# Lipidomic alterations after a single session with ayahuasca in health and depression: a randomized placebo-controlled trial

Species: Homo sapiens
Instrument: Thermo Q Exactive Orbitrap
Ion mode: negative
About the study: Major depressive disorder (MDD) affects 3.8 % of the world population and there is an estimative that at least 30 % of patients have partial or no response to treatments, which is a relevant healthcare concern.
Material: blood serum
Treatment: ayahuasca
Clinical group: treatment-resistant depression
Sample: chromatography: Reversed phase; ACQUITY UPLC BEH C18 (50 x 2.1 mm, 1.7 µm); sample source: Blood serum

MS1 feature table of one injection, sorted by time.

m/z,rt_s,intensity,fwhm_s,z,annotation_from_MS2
252.915,8,7.6e5,5,-,
426.879,8,5.2e5,7,1,
348.902,9,1.1e6,9,1,
133.014,11,8.7e5,11,-,C4H5O5-
141.017,11,1.8e6,4,-,
167.837,13,5.5e5,7,-,
194.906,18,1.7e6,14,-,
116.929,18,5.1e5,16,-,
444.863,19,9.8e5,18,-,
443.866,20,5.7e5,18,-,
520.844,20,5.4e5,18,-,
424.856,21,7.0e5,19,1,
330.956,22,5.1e5,19,-,
346.878,23,2.3e6,21,1,
412.874,23,1.2e6,15,1,
328.959,23,1.1e6,23,-,
272.883,23,5.9e5,16,-,
235.953,24,3.3e6,20,-,
313.931,28,7.3e6,18,-,
315.927,28,8.4e5,21,-,
295.920,28,5.9e5,17,-,
391.908,29,2.9e6,17,1,
314.929,30,1.3e6,26,1,
373.897,30,6.9e5,16,-,
469.885,31,8.0e5,17,-,
380.032,32,6.5e5,19,1,
355.978,34,7.2e5,17,-,
374.894,40,6.4e5,28,-,
254.961,41,1.2e6,15,-,
169.929,41,9.0e5,10,-,
146.966,42,1.3e7,8,-,
167.932,42,2.6e6,10,-,
442.866,43,6.5e5,2,-,
171.981,43,6.4e5,4,-,
196.996,44,4.0e6,4,-,
196.000,44,1.7e6,4,-,
357.062,44,5.1e5,7,-,
126.905,45,9.6e5,4,-,
134.865,45,9.0e5,4,-,
256.919,45,8.5e5,5,-,
252.884,45,5.9e5,4,-,
167.021,45,3.7e7,4,1,
119.947,45,1.3e6,10,-,
188.986,45,1.2e6,4,-,
172.991,45,1.2e6,4,-,
204.981,45,9.2e5,4,-,
154.919,45,6.6e5,4,-,
140.986,45,5.1e5,4,-,
441.263,46,3.5e6,4,1,
134.895,46,3.4e6,4,-,
187.007,46,2.8e6,4,1,C7H7O4S-
353.013,46,2.2e6,5,1,
401.087,46,2.1e6,4,1,
250.982,46,1.9e6,6,-,
132.868,46,1.4e6,5,-,
593.130,46,1.4e6,4,1,C30H25O13-
136.892,46,1.0e6,4,-,
280.974,46,9.8e5,6,-,
268.801,46,8.8e5,5,-,
118.969,46,7.4e5,6,-,
252.979,46,6.8e5,7,-,
130.957,46,6.1e5,5,-,
445.114,46,6.0e5,4,1,
301.129,46,5.8e5,4,-,
188.035,46,5.6e5,5,-,
187.097,46,5.6e5,5,-,
152.884,46,5.6e5,4,-,
259.028,46,5.2e5,4,-,
266.804,46,5.2e5,4,-,
208.935,47,3.2e7,5,-,
210.931,47,1.4e7,5,-,
209.934,47,3.4e6,5,-,
128.035,47,2.2e6,3,-,C5H6NO3-
116.972,47,2.0e6,6,-,
124.991,47,1.9e6,5,-,
142.020,47,1.9e6,12,-,
211.931,47,1.1e6,5,-,
212.928,47,7.8e5,5,-,
178.051,47,7.6e5,3,-,
286.912,48,1.3e7,3,-,
232.924,48,7.9e6,13,-,
288.909,48,4.9e6,3,-,
364.889,48,2.6e6,2,1,
313.931,48,2.5e6,3,-,
287.911,48,1.8e6,3,-,
233.924,48,1.2e6,6,-,
268.901,48,9.5e5,3,-,
234.921,48,7.5e5,4,-,
334.896,48,7.1e5,3,-,
289.909,48,7.0e5,4,-,
346.878,48,9.8e5,3,1,
370.869,48,8.4e5,3,-,
328.959,48,7.3e5,4,-,
121.944,49,6.2e5,8,-,
127.001,50,1.9e6,9,-,
159.103,50,7.5e5,4,-,
157.087,50,5.7e5,6,-,
309.171,52,2.2e6,4,1,
293.176,53,4.0e7,5,1,C17H25O4-
375.179,53,3.6e6,5,1,
